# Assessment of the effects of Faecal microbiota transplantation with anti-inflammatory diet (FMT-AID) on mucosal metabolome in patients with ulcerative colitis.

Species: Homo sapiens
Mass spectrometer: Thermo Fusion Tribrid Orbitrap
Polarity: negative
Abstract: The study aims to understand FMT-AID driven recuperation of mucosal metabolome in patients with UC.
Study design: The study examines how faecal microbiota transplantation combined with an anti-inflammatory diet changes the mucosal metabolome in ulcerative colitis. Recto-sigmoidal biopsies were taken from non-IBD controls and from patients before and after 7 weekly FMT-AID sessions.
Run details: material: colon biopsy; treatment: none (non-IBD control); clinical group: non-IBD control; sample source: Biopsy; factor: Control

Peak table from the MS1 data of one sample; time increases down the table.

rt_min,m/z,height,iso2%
2.18,237.995,1.4e4,-
2.18,200.972,1.3e4,-
2.18,206.989,1.2e4,-
2.18,115.001,1.2e4,-
2.18,304.063,1.0e4,-
2.18,139.997,9.1e3,-
2.18,355.914,8.6e3,-
2.18,134.865,7.5e3,-
2.18,152.002,7.2e3,-
2.21,188.056,4.8e4,-
2.21,161.009,3.5e4,-
2.21,145.014,2.7e4,-
2.21,247.094,2.1e4,-
2.21,234.953,1.8e4,-
2.21,277.937,1.6e4,-
2.21,234.963,1.3e4,-
2.21,151.046,1.1e4,-
2.21,261.942,1.1e4,-
2.21,115.017,1.0e4,-
2.21,255.012,9.7e3,-
2.21,309.109,6.9e3,-
2.21,208.933,6.9e3,-
2.24,244.962,5.6e4,-
2.24,289.019,2.5e4,-
2.24,305.932,2.4e4,-
2.24,151.030,2.1e4,-
2.24,252.997,2.1e4,-
2.24,249.003,2.0e4,-
2.24,312.949,1.9e4,-
2.24,196.986,1.7e4,-
2.24,199.981,1.7e4,-
2.24,267.025,1.6e4,-
2.24,126.905,1.2e4,-
2.24,163.025,1.1e4,-
2.24,210.982,1.0e4,-
2.24,80.917,8.1e3,-
2.24,116.942,7.4e3,-
2.26,214.022,7.6e4,-
2.26,152.023,4.0e4,-
2.26,250.952,3.1e4,-
2.26,280.984,2.7e4,-
2.26,151.029,2.1e4,-
2.26,204.034,1.8e4,-
2.26,236.004,1.7e4,-
2.26,108.020,1.5e4,-
2.26,267.037,1.5e4,-
2.26,270.976,1.4e4,-
2.26,287.001,1.4e4,-
2.26,150.018,9.5e3,-
2.26,78.919,7.4e3,-
2.29,395.096,3.6e4,-
2.29,250.979,3.1e4,-
2.29,151.005,1.2e4,-
2.29,162.934,1.1e4,-
2.29,148.962,9.3e3,-
2.29,448.077,8.5e3,-
2.32,449.026,9.4e3,-
2.32,272.961,8.6e3,-
2.32,106.023,7.4e3,-
2.32,155.071,6.4e3,-
2.32,145.031,5.8e3,-
2.35,196.023,4.3e4,-
2.35,480.067,7.6e3,-
2.35,147.066,7.2e3,-
2.35,197.940,5.7e3,-
2.38,418.097,3.5e4,-
2.38,260.045,7.8e3,-
2.38,486.084,6.2e3,-
2.38,194.906,6.2e3,-
2.41,372.105,3.6e4,-
2.41,175.025,1.6e4,-
2.41,197.032,1.2e4,-
2.41,273.073,1.0e4,-
2.41,406.104,9.4e3,-
2.41,370.996,8.2e3,-
2.41,118.051,7.7e3,-
2.41,324.989,7.6e3,-
2.41,327.997,7.1e3,-
2.41,185.963,7.0e3,-
2.41,456.084,6.8e3,-
2.44,180.067,5.7e4,-
2.44,189.040,5.4e4,-
2.44,275.010,4.5e4,-
2.44,171.027,3.9e4,-
2.44,316.042,3.0e4,-
2.44,310.025,1.8e4,-
2.44,278.018,1.7e4,-
2.44,329.085,1.4e4,-
2.44,232.998,1.4e4,-
2.44,276.018,1.2e4,-
2.44,150.026,9.3e3,-
2.44,347.110,8.8e3,-
2.44,383.123,8.6e3,-
2.44,342.997,8.3e3,-
2.44,231.020,6.0e3,-
2.47,88.040,3.9e4,-
2.47,247.963,2.1e4,-
2.47,89.034,1.9e4,-
2.47,473.074,1.5e4,-
2.47,289.079,1.4e4,-
2.47,118.998,1.3e4,-
2.47,307.034,9.9e3,-
2.47,260.009,7.8e3,-
2.50,88.988,8.0e4,-
2.50,374.121,3.5e4,-
2.50,198.038,2.4e4,-
2.50,361.089,1.5e4,-
2.50,269.059,1.3e4,-
2.50,307.055,9.1e3,-
2.50,111.045,6.0e3,-
2.50,168.030,5.6e3,-
2.53,360.998,7.9e4,-
2.53,333.094,7.8e4,-
2.53,341.039,4.9e4,-
2.53,289.077,1.5e4,-
2.53,244.060,1.4e4,-
2.53,331.078,1.2e4,-
2.53,373.020,1.1e4,-
2.53,554.124,9.7e3,-
2.53,289.013,8.2e3,-
2.53,243.069,7.3e3,-
2.53,377.956,7.2e3,-
2.53,243.072,6.9e3,-
2.53,90.998,6.9e3,-
2.56,341.030,8.0e4,-
2.56,387.985,6.4e4,-
2.56,379.037,5.6e4,-
2.56,357.055,5.5e4,-
2.56,319.078,5.0e4,-
2.56,304.041,2.0e4,-
2.56,110.025,1.9e4,-
2.56,437.967,1.5e4,-
2.56,140.035,1.5e4,-
2.56,325.044,1.5e4,-
2.56,290.065,1.4e4,-
2.56,342.988,1.1e4,-
2.56,232.945,1.1e4,-
2.56,333.058,1.1e4,-
2.56,299.135,8.9e3,-
2.56,177.020,7.2e3,-
2.56,160.070,6.5e3,-
2.56,102.933,6.4e3,-
2.56,208.917,5.7e3,-
2.59,91.013,2.8e4,-
2.59,455.972,1.9e4,-
2.59,200.056,1.7e4,-
2.59,333.032,8.4e3,-
2.59,178.880,8.0e3,-
2.59,392.120,6.4e3,-
2.62,189.021,1.3e4,-
2.62,160.893,1.2e4,-
2.62,248.910,7.8e3,-
2.62,139.004,7.3e3,-
2.65,321.015,3.3e4,-
2.65,180.912,9.4e3,-
2.65,172.061,7.2e3,-
2.65,183.066,6.6e3,-
2.65,112.988,6.1e3,-
2.65,182.046,5.3e3,-
2.65,174.960,5.0e3,-
2.68,164.947,7.0e4,-
2.68,369.000,3.9e4,-
2.68,157.901,3.6e4,-
2.68,389.003,1.4e4,-
2.68,259.934,1.1e4,-
2.68,370.998,9.9e3,-
2.68,284.026,9.9e3,-
2.68,252.916,9.0e3,-
2.68,196.885,8.5e3,-
2.68,456.990,6.7e3,-
2.68,422.088,6.4e3,-
2.68,154.996,6.0e3,-
2.68,75.001,5.4e3,-
2.71,72.993,5.3e4,-
2.71,164.957,4.7e4,-
2.71,226.918,3.8e4,-
2.71,105.017,3.6e4,-
2.71,90.994,3.2e4,-
2.71,191.946,3.0e4,-
2.71,89.015,1.6e4,-
2.71,142.953,1.1e4,-
2.71,100.004,9.5e3,-
2.71,102.933,9.0e3,-
2.71,202.916,7.1e3,-
2.71,97.959,6.8e3,-
2.74,340.993,1.0e4,-
2.74,237.088,9.6e3,-
2.77,198.936,6.1e4,-
2.77,162.893,1.8e4,-
2.77,73.970,1.5e4,-
2.77,283.903,1.3e4,-
2.77,165.040,9.9e3,-
2.77,446.906,7.9e3,-
2.77,201.906,7.6e3,-
2.77,174.002,6.6e3,-
2.77,200.933,6.3e3,-
2.77,240.903,5.8e3,-
2.77,137.035,5.7e3,-
2.80,184.986,4.2e4,-
2.80,186.904,2.3e4,-
2.80,90.996,1.8e4,-
2.80,205.933,1.6e4,-
2.80,142.914,1.2e4,-
2.80,234.977,8.8e3,-
2.80,127.004,7.2e3,-
2.80,132.868,5.7e3,-
2.80,215.869,5.1e3,-
2.83,242.011,1.9e4,-
2.83,511.143,1.1e4,-
2.83,102.933,9.2e3,-
2.83,359.853,8.5e3,-
2.83,307.856,6.3e3,-
2.83,215.052,5.3e3,-
2.83,309.857,5.2e3,-
2.86,303.084,2.0e4,-
2.86,174.023,1.9e4,-
2.86,228.997,1.1e4,-
2.86,155.874,9.3e3,-
2.86,170.941,8.3e3,-
2.86,112.988,7.7e3,-
2.86,110.976,6.1e3,-
2.89,316.887,7.6e3,-
2.89,281.950,6.8e3,-
2.89,103.920,6.8e3,-
2.89,172.937,5.2e3,-
2.92,173.007,2.1e4,-
2.92,143.933,1.2e4,-
2.92,161.894,9.4e3,-
2.92,98.964,8.4e3,-
2.92,232.935,8.0e3,-
2.92,139.015,5.6e3,-
2.92,424.818,5.4e3,-
2.92,163.897,5.0e3,-
2.94,350.072,3.1e4,-
2.94,142.996,2.8e4,-
2.94,248.919,1.2e4,-
2.94,199.098,7.2e3,-
2.94,101.005,7.0e3,-
2.94,213.888,5.8e3,-
2.94,550.165,5.8e3,-
2.94,226.966,5.7e3,-
2.94,309.880,5.7e3,-
2.94,114.056,4.8e3,-
2.97,261.851,1.8e4,-
2.97,387.023,1.5e4,-
2.97,267.081,1.1e4,-
2.97,318.061,8.4e3,-
2.97,252.904,6.3e3,-
2.97,160.070,6.0e3,-
2.97,326.904,5.9e3,-
3.00,397.032,4.2e4,-
3.00,411.996,4.2e4,-
3.00,91.013,3.3e4,-
3.00,328.090,2.1e4,-
3.00,465.019,1.7e4,-
3.00,267.082,1.6e4,-
3.00,471.036,9.4e3,-
3.00,557.136,9.0e3,-
3.00,123.946,6.4e3,-
3.00,427.007,6.1e3,-
3.03,403.049,4.5e4,-
3.03,365.041,3.9e4,-
3.03,365.051,2.1e4,-
3.03,325.032,1.8e4,-
3.03,479.984,1.2e4,-
3.03,461.979,9.8e3,-
3.03,352.051,8.5e3,-
3.03,533.007,8.4e3,-
3.03,380.052,8.1e3,-
3.03,102.949,7.8e3,-
3.03,406.991,7.5e3,-
3.03,197.940,6.7e3,-
3.03,283.929,4.6e3,-
3.06,268.071,3.9e4,-
3.06,90.994,3.5e4,-
3.06,535.155,3.0e4,-
3.06,326.057,2.0e4,-
3.06,267.065,1.8e4,-
3.06,313.079,9.7e3,-
3.06,267.024,9.1e3,-
3.06,267.084,8.2e3,-
3.06,343.090,7.5e3,-
3.06,112.051,7.4e3,-
3.06,415.004,6.8e3,-
3.06,320.886,6.7e3,-
3.06,172.958,6.6e3,-
3.06,312.949,5.9e3,-
3.09,303.050,7.2e4,36
3.09,385.010,1.8e4,-
3.09,357.105,1.1e4,-
3.09,383.085,1.0e4,-
3.09,366.999,9.1e3,-
3.09,195.989,7.7e3,-
3.09,177.021,6.9e3,-
3.09,205.087,5.3e3,-
3.12,161.045,6.6e4,-
3.12,304.068,1.6e4,-
3.12,126.905,8.2e3,-
3.12,96.961,7.7e3,-
3.12,184.890,7.5e3,-
3.12,75.010,7.1e3,-
3.15,739.062,1.0e4,-
3.15,732.044,9.8e3,-
3.15,162.933,8.6e3,-
3.15,286.057,7.5e3,-
3.18,649.092,5.1e4,-
3.18,677.091,1.8e4,-
3.18,352.854,1.7e4,-
3.18,67.906,1.5e4,-
3.18,163.941,1.4e4,-
3.18,201.113,9.0e3,-
3.18,75.010,7.7e3,-
3.18,75.001,5.3e3,-
3.21,655.109,7.2e4,-
3.21,664.057,5.7e4,-
3.21,67.905,4.9e4,-
3.21,306.077,3.0e4,-
3.21,671.074,2.2e4,-
3.21,709.111,1.9e4,-
3.21,711.070,1.3e4,-
3.21,190.888,1.3e4,-
3.21,338.067,1.1e4,-
3.21,667.065,9.9e3,-
3.21,68.016,9.5e3,-
3.21,208.932,8.4e3,-
3.21,203.936,8.4e3,-
3.21,70.347,6.7e3,-
3.21,116.914,6.7e3,-
3.21,731.094,5.5e3,-
3.24,238.913,2.6e4,-
3.24,343.995,2.4e4,-
3.24,159.894,1.4e4,-
3.24,399.010,8.3e3,-
3.24,133.923,6.4e3,-
3.24,200.933,6.3e3,-
3.24,118.051,6.2e3,-
3.24,165.040,6.1e3,-
3.27,91.006,2.6e4,-
3.27,291.865,1.7e4,-
3.27,218.067,1.3e4,-
3.27,219.931,1.3e4,-
3.27,369.022,9.5e3,-
3.27,259.130,8.9e3,-
3.27,231.099,7.7e3,-
3.27,112.988,7.1e3,-
3.30,321.066,4.7e4,-
3.30,98.956,4.2e4,-
3.30,205.936,1.9e4,-
3.30,89.034,1.8e4,-
3.30,241.892,1.5e4,-
3.30,158.893,8.2e3,-
3.30,240.871,7.5e3,-
3.30,309.857,7.4e3,-
3.30,123.946,6.8e3,-
3.30,163.897,6.1e3,-
3.30,272.000,5.6e3,-
3.33,186.929,2.5e4,-
3.33,339.992,2.2e4,-
3.33,275.919,2.0e4,-
3.33,410.032,1.1e4,-
3.33,404.179,1.1e4,-
3.33,188.888,8.7e3,-
3.33,75.009,7.8e3,-
3.33,127.004,7.8e3,-
3.33,177.021,7.6e3,-
3.33,172.937,6.4e3,-
3.33,77.013,5.5e3,-
3.36,264.137,3.1e4,-
3.36,371.901,2.2e4,-
3.36,204.967,1.5e4,-
3.36,173.540,1.3e4,-
3.36,348.043,1.2e4,-
3.36,227.894,1.0e4,-
3.36,171.947,8.3e3,-
3.36,240.052,8.0e3,-
3.36,91.099,7.0e3,-
3.36,166.999,6.1e3,-
3.39,179.936,2.2e4,-
3.39,219.078,9.9e3,-
3.39,243.947,9.5e3,-
3.39,326.904,7.4e3,-
3.39,286.908,6.9e3,-
3.39,299.919,6.7e3,-
3.39,103.920,6.0e3,-
3.42,91.013,3.5e4,-
3.42,146.923,2.5e4,-
3.42,365.884,2.2e4,-
3.42,98.025,1.5e4,-
3.42,116.931,1.1e4,-
3.42,309.870,1.0e4,-
3.42,418.030,9.7e3,-
3.42,202.072,6.7e3,-
3.42,201.124,6.6e3,-
3.42,141.030,4.7e3,-
3.45,342.044,6.7e4,-
3.45,316.948,2.3e4,-
3.45,233.947,1.8e4,-
3.45,114.020,1.4e4,-
3.45,375.878,1.4e4,-
3.45,141.019,1.2e4,-
